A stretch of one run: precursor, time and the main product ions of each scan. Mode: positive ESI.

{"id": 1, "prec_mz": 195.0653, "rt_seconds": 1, "peaks": [[138.0371,100],[110.0387,33],[132.9287,25],[195.0650,21],[123.0118,20],[150.9414,17],[72.8981,11],[83.0235,8],[142.9255,7],[109.0068,7],[154.0466,7],[98.0253,6],[70.0252,5],[70.9184,5]]}

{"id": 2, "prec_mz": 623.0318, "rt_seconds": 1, "peaks": [[540.0032,100],[623.0319,85],[477.9843,40],[558.0150,34],[475.9888,24],[455.9817,24],[393.9621,23],[413.9692,15],[415.9652,13],[331.9409,12],[541.0058,9],[351.9500,9],[289.9287,7],[457.9771,6],[269.9205,5],[353.9445,5],[291.9242,5],[290.9136,5],[333.9377,5],[125.9606,5],[329.9477,4],[311.9349,4]]}

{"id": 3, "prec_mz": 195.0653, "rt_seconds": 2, "peaks": [[138.0373,100],[195.0650,27],[132.9285,25],[110.0387,23],[150.9414,20],[123.0116,17],[83.0232,9],[72.8983,8],[142.9251,8],[109.0071,6],[154.0471,6],[70.9186,5],[70.0257,5],[139.0397,4]]}

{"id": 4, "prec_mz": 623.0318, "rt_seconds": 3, "peaks": [[540.0031,100],[623.0316,81],[477.9845,38],[558.0137,32],[393.9619,24],[475.9882,23],[455.9809,21],[413.9698,15],[415.9638,14],[331.9418,14],[351.9499,10],[541.0073,8],[289.9279,8],[457.9767,6],[269.9207,5],[287.9326,5],[373.9546,5],[290.9137,5],[291.9242,5],[353.9442,4],[329.9459,4],[333.9380,4]]}

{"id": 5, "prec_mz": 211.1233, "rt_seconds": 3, "peaks": [[154.0468,100],[138.0996,71],[98.0259,61],[70.0257,52],[211.1219,46],[183.1244,26],[132.9296,23],[153.0376,22],[114.0570,20],[86.0591,19],[150.9427,18],[155.1304,12],[155.0528,9],[111.9958,9],[140.1138,9],[166.0945,8],[127.0568,8],[139.1032,7],[130.9339,7],[134.0302,7],[126.0950,7],[125.0394,7]]}

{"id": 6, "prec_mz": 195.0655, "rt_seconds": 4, "peaks": [[138.0374,100],[110.0388,31],[195.0649,22],[132.9289,19],[123.0121,19],[150.9413,17],[72.8979,9],[154.0468,8],[83.0227,7],[142.9247,6],[98.0249,6],[109.0065,4],[124.0805,4]]}

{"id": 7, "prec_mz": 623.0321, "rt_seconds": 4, "peaks": [[540.0037,100],[623.0320,78],[477.9844,38],[558.0153,31],[475.9898,23],[393.9630,22],[455.9825,21],[413.9696,14],[415.9653,14],[331.9418,12],[351.9506,9],[541.0059,8],[289.9293,8],[457.9772,7],[353.9446,5],[269.9207,5],[290.9139,5],[291.9253,4],[395.9574,4],[287.9336,4],[329.9467,4],[373.9555,4]]}

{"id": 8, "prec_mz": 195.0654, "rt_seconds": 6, "peaks": [[138.0375,100],[110.0384,38],[195.0653,22],[132.9282,21],[123.0120,18],[150.9412,17],[72.8980,9],[83.0236,8],[154.0461,7],[142.9262,5],[124.0812,5],[98.0252,5],[139.0399,4],[70.0257,4]]}

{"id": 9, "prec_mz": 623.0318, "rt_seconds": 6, "peaks": [[540.0037,100],[623.0314,82],[477.9847,38],[558.0151,33],[393.9626,21],[475.9898,21],[455.9819,19],[415.9644,14],[413.9697,13],[331.9423,12],[351.9499,9],[541.0056,9],[457.9770,8],[289.9288,7],[269.9212,5],[353.9458,5],[290.9123,5],[287.9331,4],[373.9558,4],[291.9244,4],[333.9371,4]]}

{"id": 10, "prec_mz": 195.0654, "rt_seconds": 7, "peaks": [[138.0375,100],[110.0383,28],[195.0654,26],[132.9288,25],[123.0116,24],[150.9413,22],[83.0233,12],[72.8983,9],[98.0255,7],[142.9260,6],[154.0468,6],[139.0402,6],[70.0263,5],[109.0064,5],[124.0816,5]]}

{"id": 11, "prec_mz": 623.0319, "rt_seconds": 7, "peaks": [[540.0035,100],[623.0315,81],[477.9844,36],[558.0147,32],[393.9616,24],[475.9888,23],[455.9821,19],[415.9651,15],[413.9691,15],[331.9417,11],[351.9482,9],[541.0051,9],[289.9286,7],[457.9784,5],[353.9451,5],[329.9450,4],[287.9332,4],[269.9208,4],[478.9829,4],[291.9242,4]]}

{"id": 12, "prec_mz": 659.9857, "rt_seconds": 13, "peaks": [[219.0626,100],[191.0536,36],[235.0391,31],[207.0291,14],[186.9721,10],[200.0182,10],[415.1677,9],[268.9807,9],[175.0945,7],[387.1639,7],[290.1043,7],[373.1492,6],[359.1552,5],[402.1621,5],[220.0660,5],[416.1801,5],[197.0786,4],[104.9587,4],[318.1404,4]]}

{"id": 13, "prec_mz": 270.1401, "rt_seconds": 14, "peaks": [[211.0869,100],[165.0767,25],[141.0377,24],[183.0893,20],[270.1401,11],[210.1029,10],[212.0902,7],[120.0495,7],[98.0256,6],[86.0236,4]]}

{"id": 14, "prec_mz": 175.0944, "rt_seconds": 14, "peaks": [[70.0256,100],[130.0672,20],[116.0386,10],[98.0252,5]]}

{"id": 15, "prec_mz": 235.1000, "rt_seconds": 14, "peaks": [[110.0386,100],[235.1000,39],[162.0766,15],[82.0152,8],[217.0883,8],[207.1031,8],[154.0469,7],[93.0092,7],[83.0231,6],[70.0256,5],[121.0085,4],[166.0353,4]]}

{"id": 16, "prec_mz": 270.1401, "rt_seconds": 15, "peaks": [[211.0868,100],[165.0767,24],[141.0374,23],[183.0892,19],[270.1400,11],[210.1026,11],[212.0899,8],[110.0384,8],[98.0254,6],[120.0494,6]]}

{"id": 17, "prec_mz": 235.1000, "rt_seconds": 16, "peaks": [[110.0385,100],[235.1001,45],[162.0766,16],[82.0152,8],[207.1027,7],[217.0881,7],[154.0469,7],[93.0096,6],[83.0234,6],[166.0357,5],[70.0257,4],[121.0092,4]]}

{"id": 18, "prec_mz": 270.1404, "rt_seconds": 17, "peaks": [[211.0867,100],[165.0767,27],[141.0374,23],[183.0888,22],[110.0384,20],[210.1024,12],[270.1399,11],[212.0902,7],[120.0495,7],[98.0254,6],[156.0498,6],[86.0234,4]]}

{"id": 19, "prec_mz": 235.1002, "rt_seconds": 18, "peaks": [[110.0386,100],[235.1000,38],[162.0767,15],[82.0150,9],[217.0875,7],[93.0092,7],[83.0231,7],[70.0254,6],[207.1026,6],[154.0469,5],[166.0355,5]]}

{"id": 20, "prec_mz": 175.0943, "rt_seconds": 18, "peaks": [[70.0254,100],[84.0444,24],[130.0672,20],[72.0419,12],[110.0381,12],[116.0383,7],[98.0247,6]]}

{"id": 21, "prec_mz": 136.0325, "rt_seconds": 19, "peaks": [[119.0038,100],[136.0325,39],[91.9888,24],[94.0046,6],[120.0065,6],[109.0179,5]]}

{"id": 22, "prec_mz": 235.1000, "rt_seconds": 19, "peaks": [[110.0385,100],[235.1000,41],[162.0768,15],[82.0151,9],[217.0879,7],[93.0094,6],[207.1027,6],[83.0232,6],[154.0468,6],[166.0355,5],[70.0256,5]]}

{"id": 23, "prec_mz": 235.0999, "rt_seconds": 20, "peaks": [[110.0385,100],[235.0999,31],[162.0766,14],[82.0152,9],[93.0094,8],[83.0231,7],[217.0879,6],[70.0256,6],[154.0464,5],[207.1026,5],[166.0356,4]]}

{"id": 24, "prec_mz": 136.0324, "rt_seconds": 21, "peaks": [[119.0035,100],[136.0324,36],[91.9887,23],[91.0183,7],[94.0054,7],[103.0200,6],[109.0181,6],[120.0071,5]]}

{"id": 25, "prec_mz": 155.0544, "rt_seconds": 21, "peaks": [[155.0548,100],[70.0255,87],[82.0278,55],[127.0563,45],[85.0029,17],[99.0572,15],[98.0255,11],[153.0388,5],[110.0277,5],[83.0336,4]]}

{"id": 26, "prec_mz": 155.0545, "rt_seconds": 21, "peaks": [[155.0547,100],[70.0256,76],[82.0278,47],[127.0561,39],[99.0572,13],[85.0026,13],[98.0252,11],[83.0344,5],[110.0278,5],[153.0386,4],[128.0595,4]]}

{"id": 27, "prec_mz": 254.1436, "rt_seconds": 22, "peaks": [[195.0903,100],[167.0926,39],[125.0403,24],[98.0255,13],[194.1063,9],[254.1438,7],[196.0938,7]]}

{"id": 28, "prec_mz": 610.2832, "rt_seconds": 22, "peaks": [[286.1249,100],[610.2838,60],[155.0548,58],[127.0563,55],[189.0642,36],[456.2029,24],[553.2601,20],[268.1134,20],[325.1383,20],[422.1963,18],[287.1281,18],[171.0517,15],[250.1012,12],[70.0254,9],[554.2629,8],[457.2058,7],[156.0568,6],[211.0868,5],[128.0587,5],[423.1986,5],[343.1489,5],[297.1418,5]]}

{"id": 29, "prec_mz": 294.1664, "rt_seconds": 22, "peaks": [[84.0438,100],[136.0465,49],[120.0494,42],[107.0161,39],[275.1234,21],[129.0720,19],[146.0324,15],[110.0385,14],[202.1008,12],[85.0024,12],[247.1261,11],[130.0563,10],[169.0721,9],[175.0946,9],[112.0440,9],[119.0177,8],[70.0254,8],[155.0549,7],[91.0182,7],[163.0606,6],[141.0743,6],[147.0851,6]]}

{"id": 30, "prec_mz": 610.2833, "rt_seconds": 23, "peaks": [[286.1249,100],[127.0564,61],[610.2849,58],[155.0547,57],[189.0642,37],[456.2030,25],[268.1132,21],[325.1386,21],[553.2596,20],[422.1959,19],[287.1278,17],[171.0517,16],[250.1009,13],[227.0941,10],[70.0255,10],[203.0810,7],[457.2057,7],[554.2623,7],[156.0559,7],[244.1182,6],[343.1497,5],[128.0594,5]]}

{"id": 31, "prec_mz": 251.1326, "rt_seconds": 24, "peaks": [[195.0903,100],[110.0385,41],[167.0925,32],[125.0403,22],[178.1096,12],[98.0255,10],[251.1323,6],[196.0937,6],[194.1062,5],[70.0255,4]]}

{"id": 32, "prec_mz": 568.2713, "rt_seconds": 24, "peaks": [[127.0563,100],[155.0547,89],[244.1109,61],[568.2719,60],[414.1904,43],[286.1245,42],[189.0637,27],[511.2473,23],[268.1129,22],[70.0254,17],[325.1381,16],[171.0515,13],[301.1371,11],[226.0990,11],[169.0720,11],[250.1011,11],[415.1941,11],[156.0569,10],[128.0592,9],[493.2348,9],[245.1144,9],[283.1244,8]]}

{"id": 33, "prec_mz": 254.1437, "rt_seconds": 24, "peaks": [[195.0903,100],[167.0926,35],[125.0404,25],[98.0255,15],[197.1056,7],[169.1083,7],[196.0937,6],[254.1434,6],[70.0257,5],[194.1061,5]]}

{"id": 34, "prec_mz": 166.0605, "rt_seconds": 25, "peaks": [[120.0495,100],[103.0204,96],[91.0185,11],[93.0344,8],[121.0528,6],[77.0004,6],[104.0239,6],[79.0162,5]]}

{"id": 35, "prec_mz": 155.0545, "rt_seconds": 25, "peaks": [[155.0546,100],[70.0255,98],[82.0279,63],[127.0561,49],[99.0574,18],[85.0038,14],[98.0257,12],[110.0272,8],[153.0381,5],[83.0341,5],[114.0101,5],[138.0256,4]]}

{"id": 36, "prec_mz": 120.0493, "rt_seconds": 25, "peaks": [[103.0200,100],[91.0184,49],[77.0003,26],[105.0112,21],[104.0230,12],[118.0344,12],[95.0138,10],[120.0485,8],[102.0118,8],[64.9984,5]]}

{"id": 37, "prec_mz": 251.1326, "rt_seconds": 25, "peaks": [[195.0903,100],[110.0384,91],[167.0924,34],[178.1095,25],[125.0402,23],[251.1324,12],[98.0255,11],[93.0093,7],[120.0495,6],[166.0353,6],[82.0152,6],[86.0598,5],[196.0940,5],[194.1061,5],[70.0253,5],[83.0232,5],[223.1351,5],[95.0254,5]]}

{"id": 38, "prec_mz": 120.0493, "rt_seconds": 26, "peaks": [[103.0205,100],[91.0181,70],[77.0003,36],[95.0138,16],[105.0099,13],[102.0122,12],[118.0329,9],[120.0484,9],[104.0244,9],[93.0239,6],[92.0199,6],[117.0265,4]]}

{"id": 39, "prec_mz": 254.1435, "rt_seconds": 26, "peaks": [[195.0903,100],[167.0925,34],[197.1060,30],[169.1082,28],[125.0402,24],[98.0254,23],[152.0797,9],[110.0384,8],[196.0935,7],[124.0813,6],[254.1442,6],[70.0256,6],[194.1058,5],[127.0561,5]]}

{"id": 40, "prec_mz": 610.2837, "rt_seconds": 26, "peaks": [[286.1249,100],[127.0562,63],[155.0548,57],[610.2841,55],[189.0640,37],[456.2030,25],[268.1135,22],[325.1385,19],[553.2596,19],[287.1280,19],[422.1957,19],[171.0515,15],[250.1010,13],[494.2677,12],[227.0942,12],[110.0388,11],[253.1118,10],[244.1142,10],[70.0257,10],[235.0999,10],[466.2725,9],[129.0718,9]]}

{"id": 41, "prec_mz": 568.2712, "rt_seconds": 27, "peaks": [[127.0562,100],[155.0547,81],[244.1113,57],[568.2712,48],[414.1906,43],[511.2468,28],[268.1134,23],[325.1384,16],[171.0515,15],[70.0255,14],[286.1249,13],[169.0717,13],[250.1006,12],[415.1936,11],[493.2359,11],[301.1366,11],[189.0638,10],[339.1543,9],[245.1141,8],[128.0593,8],[156.0566,8],[226.0991,8]]}

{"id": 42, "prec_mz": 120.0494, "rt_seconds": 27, "peaks": [[103.0200,100],[91.0185,54],[77.0002,32],[105.0114,15],[118.0340,13],[102.0121,12],[120.0497,12],[95.0138,11],[104.0227,8],[80.9951,8],[78.0052,4]]}

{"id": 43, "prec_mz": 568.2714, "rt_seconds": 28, "peaks": [[127.0563,100],[155.0547,84],[244.1113,62],[568.2724,51],[414.1910,45],[511.2481,28],[268.1130,24],[70.0255,18],[325.1385,16],[169.0723,15],[171.0516,14],[301.1370,12],[250.1016,12],[493.2361,11],[415.1940,11],[339.1551,10],[512.2505,10],[156.0567,9],[245.1144,9],[189.0642,9],[129.0721,8],[226.0994,8]]}

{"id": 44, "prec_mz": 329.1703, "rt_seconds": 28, "peaks": [[120.0496,100],[127.0565,66],[155.0547,43],[166.0606,30],[70.0254,24],[169.1086,13],[84.0441,7],[110.0384,7],[129.0724,6],[173.0678,5],[121.0527,5],[103.0204,5],[131.0193,4]]}

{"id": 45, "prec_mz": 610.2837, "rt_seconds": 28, "peaks": [[286.1251,100],[127.0561,65],[155.0546,62],[610.2833,48],[189.0640,39],[456.2029,25],[268.1138,23],[325.1387,21],[171.0512,19],[129.0720,17],[484.2349,17],[553.2584,17],[244.1127,16],[287.1281,16],[422.1961,16],[70.0255,16],[110.0387,16],[494.2675,15],[253.1127,14],[235.0997,13],[466.2717,13],[250.1011,12]]}

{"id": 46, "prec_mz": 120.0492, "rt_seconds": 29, "peaks": [[103.0201,100],[91.0183,45],[77.0005,32],[95.0136,21],[102.0122,17],[118.0332,14],[105.0100,12],[104.0226,12],[120.0491,11],[93.0304,6],[80.9965,5],[64.9960,5],[96.0191,4]]}

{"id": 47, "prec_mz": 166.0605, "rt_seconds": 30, "peaks": [[103.0204,100],[120.0495,98],[91.0185,12],[93.0343,8],[104.0240,6],[121.0527,6],[77.0003,6],[79.0166,6]]}

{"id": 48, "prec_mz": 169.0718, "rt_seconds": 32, "peaks": [[70.0254,100],[169.0715,45],[98.0253,31],[96.0455,27],[72.0054,23],[134.0301,21],[124.0440,9],[104.0232,8],[130.0361,8],[141.0730,7],[115.0221,7],[152.0422,7],[154.0466,6],[121.0517,6],[84.0442,5],[167.0555,4]]}

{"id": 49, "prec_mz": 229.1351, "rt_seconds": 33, "peaks": [[70.0255,100],[86.0599,57],[110.0379,17],[84.0434,14],[72.0414,6],[120.0496,5],[84.0071,5],[129.0719,5],[130.0563,4],[183.0899,4],[69.0298,4]]}

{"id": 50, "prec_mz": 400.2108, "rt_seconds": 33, "peaks": [[155.0549,100],[127.0564,76],[244.1112,73],[70.0255,46],[141.0738,45],[169.0721,43],[226.0989,36],[169.1085,31],[301.1366,27],[129.0721,12],[198.1019,11],[254.1322,11],[157.0705,10],[156.0566,10],[147.0491,10],[245.1138,8],[197.1062,7],[272.1447,7],[72.0417,7],[128.0592,6],[297.1773,6],[110.0383,6]]}

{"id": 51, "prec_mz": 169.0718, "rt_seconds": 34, "peaks": [[70.0255,100],[134.0298,40],[169.0717,37],[98.0259,30],[72.0047,19],[96.0455,19],[115.0219,15],[130.0353,14],[121.0493,13],[152.0433,12],[141.0730,11],[124.0455,10],[154.0449,6],[84.0434,6],[117.0262,6],[153.0394,6],[104.0242,6],[118.0280,5],[103.0186,5],[167.0566,5]]}

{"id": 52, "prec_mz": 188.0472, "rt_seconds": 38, "peaks": [[118.0336,100],[143.0445,80],[115.0220,47],[142.0367,29],[146.0321,28],[91.0185,23],[117.0262,23],[144.0514,23],[170.0346,10],[116.0275,8],[119.0365,5]]}

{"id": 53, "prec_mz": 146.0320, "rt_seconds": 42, "peaks": [[91.0185,100],[117.0257,83],[118.0332,52],[143.0444,31],[115.0219,23],[144.0522,23],[90.0096,8],[116.0238,8],[142.0372,6],[89.0022,5],[127.0238,4],[119.0363,4],[92.0223,4]]}

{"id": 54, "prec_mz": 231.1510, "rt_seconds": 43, "peaks": [[86.0598,100],[72.0416,60],[70.0257,38],[116.0387,37],[110.0383,25],[84.0432,19],[120.0501,10],[130.0360,8],[156.0512,6],[129.0724,5],[114.0774,5],[141.0737,4],[83.0235,4],[132.0734,4]]}

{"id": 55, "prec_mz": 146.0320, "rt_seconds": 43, "peaks": [[91.0184,100],[117.0261,79],[118.0333,51],[143.0450,27],[144.0521,23],[115.0220,21],[90.0104,10],[116.0267,9],[89.0030,6],[142.0364,6],[119.0359,5],[127.0239,5],[92.0217,5]]}

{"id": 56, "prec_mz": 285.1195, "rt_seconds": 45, "peaks": [[110.0385,100],[120.0496,40],[212.0974,38],[285.1191,21],[257.1220,10],[166.0353,7],[82.0151,7],[83.0232,7],[268.0908,7],[93.0090,5],[111.0413,5],[130.0355,5],[95.0252,4],[103.0205,4]]}

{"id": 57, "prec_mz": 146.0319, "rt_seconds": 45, "peaks": [[91.0184,100],[117.0255,76],[118.0333,56],[144.0520,25],[143.0444,25],[115.0217,21],[89.0021,8],[90.0099,7],[116.0239,6],[92.0225,4]]}

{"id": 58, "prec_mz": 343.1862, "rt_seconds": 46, "peaks": [[127.0564,100],[155.0549,62],[70.0256,31],[173.0672,14],[183.1259,14],[86.0599,8],[128.0593,7],[136.0466,5],[110.0382,5],[129.0724,5],[156.0573,5],[120.0496,4]]}

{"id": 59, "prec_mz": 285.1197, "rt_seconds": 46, "peaks": [[110.0384,100],[120.0495,40],[212.0974,35],[285.1195,20],[257.1218,9],[82.0152,7],[83.0229,7],[166.0355,7],[93.0090,6],[268.0919,6],[111.0415,5],[84.0436,4]]}

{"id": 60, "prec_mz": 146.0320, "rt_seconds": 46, "peaks": [[91.0182,100],[117.0259,86],[118.0332,49],[143.0446,28],[115.0221,24],[144.0513,23],[116.0265,7],[90.0094,7],[89.0028,5],[103.0213,5],[146.0338,4]]}

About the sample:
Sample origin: Paenibacillus
Mass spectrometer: impact HD
Medium: Nutrient Broth
Material: bacterial culture extract
Treatment: coffee extract
Time: 48 h
Title: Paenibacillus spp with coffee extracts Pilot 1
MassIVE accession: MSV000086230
